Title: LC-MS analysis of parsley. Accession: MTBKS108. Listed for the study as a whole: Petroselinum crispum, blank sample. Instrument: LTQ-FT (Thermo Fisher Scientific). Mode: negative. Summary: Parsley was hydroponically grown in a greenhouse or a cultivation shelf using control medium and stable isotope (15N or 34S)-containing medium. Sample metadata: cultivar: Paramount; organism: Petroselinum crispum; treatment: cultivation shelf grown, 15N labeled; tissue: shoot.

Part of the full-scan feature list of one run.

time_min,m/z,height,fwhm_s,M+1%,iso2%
27.24,493.156,4.0e4,19,19,-
27.24,447.151,3.9e4,19,22,-
27.24,903.299,3.0e4,14,33,11
27.24,369.140,2.1e4,25,21,-
27.27,311.135,2.4e4,16,-,-
27.31,749.235,1.1e5,14,24,7
27.31,253.093,5.4e4,37,-,-
27.31,587.183,4.7e4,12,23,-
27.43,677.251,3.0e4,16,31,-
27.43,839.303,2.6e4,18,32,8
27.47,429.161,1.1e5,13,16,2
27.47,383.156,3.7e4,16,10,-
27.51,297.119,3.4e4,34,11,-
27.58,469.120,5.1e4,19,18,-
27.58,441.161,2.2e4,19,16,-
27.61,553.178,3.1e4,16,20,-
27.61,347.098,2.6e4,27,23,-
27.64,547.170,4.3e4,14,18,-
27.64,823.271,2.8e4,14,36,-
27.64,421.135,2.4e4,10,-,-
27.64,567.091,2.2e4,12,-,-
27.67,461.130,3.7e4,12,-,-
27.67,543.242,3.4e4,12,23,-
27.67,533.191,3.1e4,14,23,-
27.71,597.204,6.5e4,13,26,-
27.71,753.303,4.2e4,15,36,-
27.71,633.261,2.7e4,15,35,-
27.71,701.264,2.4e4,15,35,-
27.71,221.103,2.3e4,19,-,-
27.74,401.155,6.0e4,17,-,-
27.74,760.209,3.1e4,17,29,-
27.74,399.142,2.7e4,15,-,-
27.74,825.324,2.4e4,15,45,-
27.74,391.119,2.2e4,13,-,-
27.74,399.158,2.2e4,17,-,-
27.82,411.151,7.5e4,13,19,-
27.82,911.289,3.8e4,11,38,-
27.82,789.267,3.3e4,23,34,-
27.82,749.235,2.6e4,11,38,-
27.82,903.299,2.4e4,8,-,-
27.86,493.156,5.3e4,12,21,-
27.86,447.151,5.2e4,10,18,-
27.89,435.114,2.7e4,16,-,-
28.05,399.142,2.2e4,8,-,-
28.08,614.157,2.2e4,29,-,-
28.12,753.303,1.1e5,13,29,7
28.12,416.141,6.8e4,19,21,12
28.12,760.209,5.4e4,13,32,-
28.12,543.243,5.2e4,15,25,-
28.12,417.138,5.0e4,15,17,-
28.12,809.330,4.7e4,13,28,10
28.12,587.183,4.3e4,15,27,-
28.12,843.105,3.8e4,19,-,-
28.12,517.721,3.4e4,17,-,-
28.12,221.103,3.4e4,15,-,-
28.12,562.955,3.4e4,19,-,-
28.12,964.836,3.3e4,19,-,-
28.12,612.651,3.3e4,17,-,-
28.12,614.743,3.3e4,17,-,-
28.12,547.170,3.2e4,15,28,-
28.12,519.214,3.1e4,17,34,-
28.12,962.257,3.0e4,19,-,-
28.12,562.076,3.0e4,17,-,-
28.12,516.978,2.8e4,17,-,-
28.12,561.201,2.8e4,25,-,-
28.12,967.428,2.8e4,19,-,-
28.12,677.025,2.7e4,19,-,-
28.12,959.692,2.5e4,19,-,-
28.12,747.097,2.5e4,17,-,-
28.12,560.327,2.4e4,17,-,-
28.12,673.227,2.1e4,17,-,-
28.12,481.137,2.1e4,17,-,-
28.12,675.755,2.1e4,19,-,-
28.15,389.122,8.6e4,17,16,32
28.15,825.324,5.3e4,17,39,-
28.15,750.210,3.4e4,17,-,-
28.15,1120.630,2.9e4,17,-,-
28.15,221.103,2.9e4,15,-,-
28.15,1124.128,2.6e4,17,-,-
28.15,748.651,2.6e4,17,-,-
28.15,823.271,2.4e4,11,-,-
28.15,1127.649,2.2e4,17,-,-
28.19,691.266,6.3e4,15,28,10
28.19,483.112,4.8e4,23,18,-
28.19,597.203,3.0e4,13,-,-
28.19,485.188,2.4e4,21,24,-
28.19,555.133,2.1e4,23,30,-
28.23,553.177,3.7e4,11,20,-
28.30,409.171,3.9e4,22,17,-
28.34,347.098,5.9e4,13,15,-
28.37,391.161,5.7e4,13,18,-
28.37,435.114,2.8e4,13,15,-
28.37,409.135,2.2e4,15,17,-
28.44,249.098,2.8e4,9,-,-
28.48,455.141,3.9e4,14,17,-
28.51,361.114,3.8e4,21,17,-
28.51,479.141,3.1e4,19,18,-
28.55,749.237,6.3e4,12,30,-
28.55,345.083,4.1e4,19,-,-
28.59,609.204,1.1e5,17,26,-
